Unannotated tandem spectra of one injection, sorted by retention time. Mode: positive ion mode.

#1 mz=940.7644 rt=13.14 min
Very strong (70-100%): 283.260
Strong (30-70%): 284.266 940.763
Medium (10-30%): 133.083 185.121 226.952
Weak (0-10%): 103.056 125.097 127.032 127.070 159.117 161.126 175.096 199.148 211.988 280.999 309.200 363.925 416.236 419.241 430.913 433.373 613.481 621.448 741.539 899.087 937.686 937.812

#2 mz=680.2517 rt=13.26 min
Very strong (70-100%): 365.134
Strong (30-70%): 337.104
Medium (10-30%): 338.107 366.136

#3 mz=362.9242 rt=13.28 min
Very strong (70-100%): 105.029
Strong (30-70%): 163.071
Medium (10-30%): 106.032 106.053
Weak (0-10%): 81.066 90.972 91.976 108.040 158.959 164.076 165.075 182.095 190.067 211.857 263.094 278.143 298.143

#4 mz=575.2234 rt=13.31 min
Very strong (70-100%): 337.101
Strong (30-70%): 261.106 365.134
Medium (10-30%): 338.103 366.142
Weak (0-10%): 164.916 233.077 367.138

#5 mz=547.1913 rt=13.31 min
Very strong (70-100%): 337.102
Medium (10-30%): 233.076 338.104

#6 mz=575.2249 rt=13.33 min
Very strong (70-100%): 337.104
Strong (30-70%): 261.107
Medium (10-30%): 262.108 338.105 365.133
Weak (0-10%): 339.115 366.135

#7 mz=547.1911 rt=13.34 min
Very strong (70-100%): 337.103
Medium (10-30%): 233.074 338.104
Weak (0-10%): 261.110

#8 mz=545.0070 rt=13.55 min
Very strong (70-100%): 337.103
Medium (10-30%): 197.011 215.021 233.076 338.098 399.076
Weak (0-10%): 135.074 207.048 267.046 285.063 357.089 371.079 400.082 417.089

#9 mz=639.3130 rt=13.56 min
Very strong (70-100%): 325.198
Strong (30-70%): 337.102
Medium (10-30%): 326.200 338.107
Weak (0-10%): 202.888 217.044 241.007 318.799 423.680 497.826 510.743 553.659 604.711

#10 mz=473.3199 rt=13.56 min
Very strong (70-100%): 473.317
Strong (30-70%): 200.058
Medium (10-30%): 148.998 202.061 268.120
Weak (0-10%): 127.887 150.004 150.993 160.008 200.089 201.060 233.084 261.118 266.921 267.116 274.827 281.137 285.175 291.126 296.905 304.781 338.169 373.085 379.793 393.319 393.873 409.735 436.783

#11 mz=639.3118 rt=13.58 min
Very strong (70-100%): 325.199 337.105
Strong (30-70%): 326.201
Medium (10-30%): 338.104
Weak (0-10%): 105.028 239.001 290.772 322.110 323.074 336.804 339.104 355.134 365.002 365.125 365.156 431.098 456.084 479.724 508.147 525.577 526.772 555.691 572.641 572.859 584.673 598.612 617.929 627.322

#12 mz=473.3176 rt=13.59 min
Very strong (70-100%): 473.318
Strong (30-70%): 200.058 202.056
Medium (10-30%): 148.998 150.006 199.053 201.062 233.079 261.100 267.113
Weak (0-10%): 105.030 115.969 149.059 150.060 232.050 263.112 265.095 269.109 302.811 328.774 337.181 354.228 359.829 366.319 393.125 425.469 439.786 458.842

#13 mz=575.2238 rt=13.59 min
Very strong (70-100%): 337.101
Strong (30-70%): 261.107 338.103 365.133
Medium (10-30%): 163.072 262.112 427.105
Weak (0-10%): 105.029 123.121 147.966 261.149 283.042 285.058 318.821 328.750 339.107 366.182 380.739 381.112 389.716 401.284 417.043 417.085 445.120 466.658 526.816 530.068 554.331

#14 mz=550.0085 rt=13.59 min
Very strong (70-100%): 337.102
Medium (10-30%): 233.076 338.104
Weak (0-10%): 115.954 133.964 151.977 339.121 383.102 508.979 509.500 510.993 526.984 527.986

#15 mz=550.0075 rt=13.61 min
Very strong (70-100%): 337.104
Medium (10-30%): 338.108 526.989
Weak (0-10%): 115.955 133.964 233.075 339.111

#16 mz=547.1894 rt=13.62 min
Very strong (70-100%): 337.103
Medium (10-30%): 338.110
Weak (0-10%): 133.967 233.074 267.056 279.899 339.109 393.085 399.070 452.756

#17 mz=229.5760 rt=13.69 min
Very strong (70-100%): 105.029
Strong (30-70%): 149.055 215.020
Medium (10-30%): 106.033 113.960 131.968 149.076 158.916 197.010
Weak (0-10%): 105.060 111.967 122.955 128.995 131.055 132.953 146.970 148.082 148.968 150.059 161.995 167.857 169.970 171.009 178.994 190.948 204.942 207.011 212.986

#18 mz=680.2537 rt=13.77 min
Very strong (70-100%): 365.134
Strong (30-70%): 337.102
Medium (10-30%): 366.137
Weak (0-10%): 338.105

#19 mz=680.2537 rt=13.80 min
Very strong (70-100%): 365.134
Strong (30-70%): 337.102
Medium (10-30%): 338.105 366.137
Weak (0-10%): 367.141

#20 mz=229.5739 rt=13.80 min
Very strong (70-100%): 105.029
Strong (30-70%): 149.056
Medium (10-30%): 106.033 131.972 150.065 178.997 215.021
Weak (0-10%): 90.896 105.067 113.957 123.038 146.901 148.083 151.036 156.859 160.984 189.110 192.932 196.987 197.013 199.000 202.007 204.945 210.065 217.027 226.940

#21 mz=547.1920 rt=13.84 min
Very strong (70-100%): 337.100
Medium (10-30%): 233.073 338.107
Weak (0-10%): 339.106

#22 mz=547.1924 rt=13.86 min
Very strong (70-100%): 337.103
Medium (10-30%): 233.076 338.104
Weak (0-10%): 339.108

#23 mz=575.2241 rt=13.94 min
Very strong (70-100%): 337.104 365.133
Medium (10-30%): 261.107 338.110 366.139
Weak (0-10%): 233.072 350.323 367.140

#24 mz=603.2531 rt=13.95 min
Very strong (70-100%): 365.134
Medium (10-30%): 261.107 366.143 384.356
Weak (0-10%): 236.005 262.103 270.016 299.128 311.052 352.961 354.079 367.130 407.810 410.880 462.068 536.855 545.155 550.700 561.000

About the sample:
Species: Homo sapiens
Mass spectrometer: maXis
Study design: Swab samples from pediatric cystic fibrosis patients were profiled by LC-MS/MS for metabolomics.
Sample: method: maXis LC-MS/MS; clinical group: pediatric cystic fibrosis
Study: Pediatric CF samples
